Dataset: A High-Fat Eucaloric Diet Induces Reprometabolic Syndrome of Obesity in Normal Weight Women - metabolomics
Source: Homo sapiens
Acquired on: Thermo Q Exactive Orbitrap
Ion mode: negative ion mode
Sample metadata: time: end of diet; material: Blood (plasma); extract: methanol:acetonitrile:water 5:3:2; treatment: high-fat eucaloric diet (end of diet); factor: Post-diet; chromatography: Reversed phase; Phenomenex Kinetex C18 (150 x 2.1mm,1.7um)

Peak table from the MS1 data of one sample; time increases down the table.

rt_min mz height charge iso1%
0.17 92.024 3.3e5 - -
0.24 118.926 2.5e5 - -
0.26 100.998 1.8e5 - -
0.29 118.926 2.2e5 - -
0.37 118.926 2.4e5 1 3
0.37 94.982 2.3e4 - -
0.37 116.923 6.3e4 - -
0.42 116.923 6.6e4 - -
0.43 94.982 2.2e4 - -
0.45 118.926 2.2e5 - -
0.46 369.983 3.2e5 - -
0.47 693.016 4.4e5 1 56
0.47 692.017 3.5e5 - -
0.47 380.999 3.3e5 - -
0.47 391.009 2.4e5 - -
0.47 368.986 2.0e5 - -
0.47 255.018 1.5e5 - -
0.47 161.960 1.4e5 - -
0.47 230.982 1.1e5 - -
0.47 87.001 7.9e4 - -
0.48 259.014 2.6e5 - -
0.48 336.519 1.8e5 2 67
0.48 158.938 1.7e5 - -
0.48 88.039 1.5e5 - -
0.48 689.022 1.1e5 - -
0.48 313.996 1.1e5 - -
0.48 329.991 8.8e4 - -
0.48 243.990 7.5e4 - -
0.48 363.997 7.3e4 - -
0.48 116.924 6.9e4 - -
0.48 171.997 6.6e4 - -
0.48 701.009 5.4e4 - -
0.48 339.015 3.3e5 - -
0.48 678.541 2.1e5 - -
0.48 686.528 1.5e5 2 126
0.48 362.999 7.9e4 - -
0.49 505.033 3.4e5 - -
0.49 256.001 3.2e5 - -
0.49 290.006 3.1e5 - -
0.49 217.003 2.8e5 - -
0.49 254.994 2.6e5 - -
0.49 214.025 2.3e5 - -
0.49 229.984 2.2e5 - -
0.49 659.570 2.2e5 - -
0.49 257.022 1.7e5 - -
0.49 311.018 1.5e5 - -
0.49 228.990 1.4e5 - -
0.49 313.065 1.4e5 - -
0.49 833.074 1.4e5 - -
0.49 73.231 1.3e5 - -
0.49 257.008 1.3e5 - -
0.49 86.751 1.1e5 - -
0.49 292.001 9.8e4 - -
0.49 231.980 8.4e4 - -
0.49 84.945 8.4e4 - -
0.49 176.992 3.4e5 - -
0.49 212.959 2.9e5 - -
0.49 169.976 2.4e5 - -
0.49 269.009 1.9e5 - -
0.49 496.046 1.9e5 - -
0.49 108.036 1.8e5 - -
0.49 82.258 1.6e5 - -
0.49 166.505 1.3e5 - -
0.49 94.039 1.1e5 - -
0.49 87.031 9.4e4 - -
0.50 299.020 4.0e5 - -
0.50 271.025 3.2e5 - -
0.50 211.987 2.6e5 - -
0.50 91.029 2.4e5 - -
0.50 246.086 2.1e5 - -
0.50 486.562 1.8e5 - -
0.50 298.012 1.8e5 - -
0.50 240.043 1.8e5 - -
0.50 316.993 1.7e5 - -
0.50 263.010 1.6e5 - -
0.50 283.026 1.5e5 - -
0.50 97.967 1.5e5 - -
0.50 969.131 1.4e5 - -
0.50 373.010 1.4e5 - -
0.50 305.063 1.4e5 - -
0.50 185.971 1.2e5 - -
0.50 123.971 9.5e4 - -
0.50 305.999 9.1e4 - -
0.50 171.000 4.1e5 - -
0.50 289.996 4.1e5 - -
0.50 330.095 2.8e5 - -
0.50 321.042 2.7e5 - -
0.50 144.029 1.7e5 - -
0.50 663.062 1.6e5 - -
0.50 913.213 1.6e5 - -
0.50 129.066 1.6e5 - -
0.50 163.003 1.5e5 - -
0.50 361.020 1.4e5 - -
0.50 183.993 1.3e5 - -
0.50 125.986 1.3e5 - -
0.50 155.081 9.6e4 - -
0.51 605.144 4.0e5 - -
0.51 111.007 4.0e5 - -
0.51 426.023 2.3e5 - -
0.51 444.970 2.0e5 - -
